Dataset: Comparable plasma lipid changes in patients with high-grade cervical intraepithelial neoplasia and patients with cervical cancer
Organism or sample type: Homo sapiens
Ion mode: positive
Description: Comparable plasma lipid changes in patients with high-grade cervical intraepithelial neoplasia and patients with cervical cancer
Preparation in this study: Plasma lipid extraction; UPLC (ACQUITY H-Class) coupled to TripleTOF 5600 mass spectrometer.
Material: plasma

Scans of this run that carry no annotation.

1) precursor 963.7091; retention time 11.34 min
  mz 963.696 intensity 100
  mz 963.709 intensity 50
  mz 178.116 intensity 5
  mz 867.685 intensity 5
  mz 869.684 intensity 5
  mz 882.208 intensity 5
  mz 886.149 intensity 5
  mz 903.473 intensity 5

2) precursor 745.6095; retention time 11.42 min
  mz 745.612 intensity 100
  mz 745.604 intensity 89
  mz 184.073 intensity 17
  mz 604.520 intensity 17
  mz 743.295 intensity 11

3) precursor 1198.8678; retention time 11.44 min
  mz 1198.854 intensity 100
  mz 1198.878 intensity 92
  mz 1198.869 intensity 87
  mz 809.599 intensity 21
  mz 808.582 intensity 13
  mz 809.555 intensity 8
  mz 502.310 intensity 4

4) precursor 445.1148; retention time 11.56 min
  mz 445.117 intensity 100
  mz 429.081 intensity 67
  mz 59.066 intensity 51
  mz 59.071 intensity 51
  mz 59.059 intensity 33
  mz 341.033 intensity 33
  mz 428.394 intensity 33

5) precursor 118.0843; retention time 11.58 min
  mz 118.084 intensity 100
  mz 118.087 intensity 92
  mz 86.095 intensity 38
  mz 101.120 intensity 21
  mz 59.072 intensity 11
  mz 86.104 intensity 11
  mz 58.065 intensity 7
  mz 58.076 intensity 7
  mz 72.083 intensity 7
  mz 100.117 intensity 7

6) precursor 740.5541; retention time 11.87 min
  mz 740.559 intensity 100
  mz 740.543 intensity 78
  mz 740.551 intensity 63
  mz 557.491 intensity 3
  mz 599.483 intensity 3
  mz 683.073 intensity 3
  mz 684.488 intensity 3
  mz 699.997 intensity 3
  mz 710.307 intensity 3

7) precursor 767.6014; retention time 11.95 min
  mz 767.592 intensity 100
  mz 767.608 intensity 76
  mz 720.556 intensity 9
  mz 405.699 intensity 5

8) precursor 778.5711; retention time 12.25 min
  mz 778.572 intensity 100
  mz 720.582 intensity 18
  mz 720.597 intensity 13
  mz 637.537 intensity 9
  mz 716.825 intensity 9
  mz 164.980 intensity 4

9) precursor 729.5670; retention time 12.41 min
  mz 729.565 intensity 100
  mz 729.576 intensity 82
  mz 588.533 intensity 12
  mz 59.059 intensity 6
  mz 305.291 intensity 6
  mz 475.480 intensity 6
  mz 484.830 intensity 6
  mz 587.529 intensity 6
  mz 587.800 intensity 6
  mz 605.886 intensity 6
  mz 642.008 intensity 6

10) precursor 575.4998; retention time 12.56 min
  mz 575.498 intensity 100
  mz 575.508 intensity 62
  mz 575.491 intensity 57
  mz 59.064 intensity 10
  mz 531.842 intensity 10
  mz 59.059 intensity 5

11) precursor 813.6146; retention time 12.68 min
  mz 813.612 intensity 100
  mz 813.620 intensity 60
  mz 813.632 intensity 57
  mz 813.600 intensity 54
  mz 813.652 intensity 37
  mz 813.664 intensity 34
  mz 813.580 intensity 22
  mz 813.689 intensity 20
  mz 813.677 intensity 14
  mz 813.564 intensity 8
  mz 813.483 intensity 6
  mz 813.394 intensity 5
  mz 813.826 intensity 3
  mz 813.967 intensity 3
  mz 814.019 intensity 3

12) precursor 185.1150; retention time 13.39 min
  mz 185.115 intensity 100
  mz 84.083 intensity 13
  mz 170.111 intensity 9
  mz 69.076 intensity 4

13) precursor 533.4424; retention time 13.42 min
  mz 516.413 intensity 100
  mz 516.406 intensity 73
  mz 516.426 intensity 68
  mz 533.443 intensity 57
  mz 533.436 intensity 47
  mz 516.438 intensity 42
  mz 516.397 intensity 32
  mz 330.215 intensity 26
  mz 144.016 intensity 16
  mz 470.974 intensity 11
  mz 329.207 intensity 10

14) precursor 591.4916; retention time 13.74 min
  mz 591.498 intensity 100
  mz 591.484 intensity 90
  mz 591.491 intensity 81
  mz 59.060 intensity 4

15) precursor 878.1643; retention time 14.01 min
  mz 878.164 intensity 100
  mz 878.156 intensity 92
  mz 835.674 intensity 85
  mz 835.650 intensity 70
  mz 878.177 intensity 70
  mz 836.675 intensity 55
  mz 847.162 intensity 39

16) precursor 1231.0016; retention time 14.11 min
  mz 1231.004 intensity 100
  mz 1230.994 intensity 59
  mz 813.675 intensity 16
  mz 813.655 intensity 12
  mz 813.683 intensity 12
  mz 810.635 intensity 8
  mz 836.683 intensity 8
  mz 837.676 intensity 8
  mz 1227.170 intensity 8

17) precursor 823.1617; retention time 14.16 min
  mz 823.156 intensity 100
  mz 809.637 intensity 52
  mz 810.646 intensity 52
  mz 810.670 intensity 39
  mz 809.649 intensity 30
  mz 810.634 intensity 26
  mz 810.622 intensity 21
  mz 811.640 intensity 17

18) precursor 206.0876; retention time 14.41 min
  mz 150.026 intensity 100
  mz 150.022 intensity 43
  mz 149.024 intensity 32
  mz 206.088 intensity 25
  mz 149.018 intensity 21
  mz 146.922 intensity 11
  mz 146.911 intensity 7
  mz 57.070 intensity 3

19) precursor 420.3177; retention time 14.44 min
  mz 420.314 intensity 100
  mz 276.165 intensity 16
  mz 283.109 intensity 16
  mz 403.179 intensity 16
  mz 403.377 intensity 16
  mz 56.902 intensity 8

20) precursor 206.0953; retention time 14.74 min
  mz 149.021 intensity 100
  mz 150.022 intensity 95
  mz 150.027 intensity 78
  mz 149.025 intensity 67
  mz 150.036 intensity 39
  mz 150.017 intensity 22
  mz 57.073 intensity 11
  mz 146.919 intensity 11

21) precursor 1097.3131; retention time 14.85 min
  mz 1097.303 intensity 100
  mz 1097.322 intensity 77
  mz 59.061 intensity 6

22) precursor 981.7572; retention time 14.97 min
  mz 981.743 intensity 100
  mz 981.760 intensity 73
  mz 59.064 intensity 7

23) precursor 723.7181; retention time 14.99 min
  mz 723.718 intensity 100
  mz 723.711 intensity 98
  mz 59.066 intensity 18

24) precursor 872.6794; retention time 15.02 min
  mz 872.675 intensity 100
  mz 872.692 intensity 90
  mz 872.663 intensity 69
  mz 872.642 intensity 51
  mz 872.713 intensity 45
  mz 872.704 intensity 38
  mz 872.721 intensity 31
  mz 872.729 intensity 20
  mz 872.625 intensity 14
  mz 872.583 intensity 10
  mz 872.617 intensity 10
  mz 872.759 intensity 10
  mz 872.792 intensity 10
  mz 872.984 intensity 7
  mz 873.047 intensity 7
  mz 873.163 intensity 7
  mz 872.846 intensity 3

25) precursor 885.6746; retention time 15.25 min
  mz 885.671 intensity 100
  mz 885.641 intensity 69
  mz 885.746 intensity 64
  mz 885.759 intensity 54
  mz 885.688 intensity 52
  mz 885.658 intensity 52
  mz 885.721 intensity 52
  mz 885.772 intensity 50
  mz 885.713 intensity 47
  mz 885.700 intensity 40
  mz 885.784 intensity 38
  mz 885.805 intensity 12

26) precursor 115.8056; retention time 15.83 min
  mz 74.098 intensity 100
  mz 72.083 intensity 4

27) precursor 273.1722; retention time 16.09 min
  mz 273.174 intensity 100
  mz 215.001 intensity 33
  mz 215.005 intensity 27
  mz 215.011 intensity 27
  mz 59.063 intensity 13

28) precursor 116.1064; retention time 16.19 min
  mz 74.098 intensity 100
  mz 72.082 intensity 5

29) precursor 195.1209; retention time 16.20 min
  mz 195.120 intensity 100
  mz 89.059 intensity 21
  mz 120.983 intensity 16
  mz 116.968 intensity 10
  mz 133.090 intensity 10
  mz 135.963 intensity 10
  mz 153.099 intensity 10
  mz 177.092 intensity 10
  mz 178.158 intensity 10
  mz 177.120 intensity 5
  mz 178.083 intensity 5

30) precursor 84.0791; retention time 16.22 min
  mz 84.081 intensity 100
  mz 84.084 intensity 95
  mz 84.078 intensity 90
  mz 84.088 intensity 35
  mz 84.043 intensity 10

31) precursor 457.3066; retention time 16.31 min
  mz 457.304 intensity 100
  mz 457.313 intensity 62
  mz 59.062 intensity 9
  mz 173.028 intensity 9
  mz 173.045 intensity 9

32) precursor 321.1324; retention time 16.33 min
  mz 321.128 intensity 100
  mz 321.135 intensity 69
  mz 262.984 intensity 8
  mz 263.005 intensity 8
  mz 59.063 intensity 4

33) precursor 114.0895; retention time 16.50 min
  mz 114.093 intensity 100
  mz 114.089 intensity 48
  mz 114.086 intensity 34
  mz 96.079 intensity 19
  mz 57.936 intensity 5
  mz 69.010 intensity 5
  mz 69.036 intensity 5
  mz 70.037 intensity 5
  mz 72.080 intensity 5
  mz 79.057 intensity 5
  mz 86.045 intensity 5

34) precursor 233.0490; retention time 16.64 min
  mz 233.049 intensity 100
  mz 173.034 intensity 61
  mz 173.030 intensity 52
  mz 132.004 intensity 9
  mz 132.007 intensity 9
  mz 174.998 intensity 9
  mz 114.978 intensity 6
  mz 156.004 intensity 6

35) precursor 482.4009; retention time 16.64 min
  mz 482.397 intensity 100
  mz 465.386 intensity 21
  mz 59.067 intensity 14
  mz 177.109 intensity 14
  mz 381.186 intensity 14
  mz 465.356 intensity 14

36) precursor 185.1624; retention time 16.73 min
  mz 185.162 intensity 100
  mz 185.166 intensity 84
  mz 84.082 intensity 38
  mz 100.115 intensity 23
  mz 142.962 intensity 23
  mz 81.040 intensity 15
  mz 84.075 intensity 15
  mz 142.932 intensity 15
  mz 143.961 intensity 15
  mz 143.998 intensity 15
  mz 166.972 intensity 15
  mz 167.959 intensity 15

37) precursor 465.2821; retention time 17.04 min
  mz 465.288 intensity 100
  mz 448.111 intensity 35
  mz 405.226 intensity 23
  mz 448.105 intensity 23
  mz 407.228 intensity 20

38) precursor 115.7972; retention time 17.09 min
  mz 74.098 intensity 100
  mz 72.083 intensity 5
  mz 72.079 intensity 5

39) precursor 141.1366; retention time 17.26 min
  mz 141.138 intensity 100
  mz 84.084 intensity 15
  mz 84.080 intensity 10
  mz 124.113 intensity 9
  mz 82.032 intensity 6
  mz 82.028 intensity 4
  mz 82.067 intensity 4
  mz 82.949 intensity 4
  mz 84.078 intensity 4
  mz 98.973 intensity 4
  mz 99.053 intensity 4
  mz 113.035 intensity 4
  mz 124.108 intensity 4

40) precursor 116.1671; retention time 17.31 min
  mz 74.098 intensity 100
  mz 72.081 intensity 5

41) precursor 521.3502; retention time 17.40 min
  mz 463.287 intensity 100
  mz 463.296 intensity 90
  mz 463.305 intensity 65
  mz 463.318 intensity 35
  mz 521.350 intensity 35
  mz 179.032 intensity 10

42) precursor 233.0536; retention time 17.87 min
  mz 233.051 intensity 100
  mz 173.032 intensity 81
  mz 233.055 intensity 75
  mz 156.008 intensity 12
  mz 174.998 intensity 9
  mz 114.977 intensity 6
  mz 132.003 intensity 6

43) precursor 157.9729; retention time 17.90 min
  mz 157.973 intensity 100
  mz 98.976 intensity 69
  mz 98.960 intensity 56
  mz 98.984 intensity 31
  mz 98.966 intensity 25
  mz 113.980 intensity 19
  mz 116.944 intensity 19
  mz 116.951 intensity 19
  mz 126.968 intensity 19
  mz 54.993 intensity 12

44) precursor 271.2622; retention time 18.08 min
  mz 271.263 intensity 100
  mz 271.258 intensity 63
  mz 69.079 intensity 5
  mz 73.062 intensity 5
  mz 128.953 intensity 5
  mz 131.102 intensity 5
  mz 158.083 intensity 5

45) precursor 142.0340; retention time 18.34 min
  mz 142.036 intensity 100
  mz 142.032 intensity 81
  mz 124.024 intensity 34
  mz 82.994 intensity 29
  mz 83.075 intensity 24
  mz 124.019 intensity 19
  mz 100.038 intensity 14
  mz 127.088 intensity 14
  mz 99.095 intensity 9
  mz 100.026 intensity 9

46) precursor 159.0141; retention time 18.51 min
  mz 98.976 intensity 100
  mz 159.015 intensity 12
  mz 54.988 intensity 8

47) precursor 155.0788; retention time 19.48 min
  mz 155.079 intensity 100
  mz 155.083 intensity 69
  mz 113.035 intensity 34
  mz 113.030 intensity 28
  mz 59.061 intensity 21
  mz 59.068 intensity 21
  mz 71.059 intensity 14
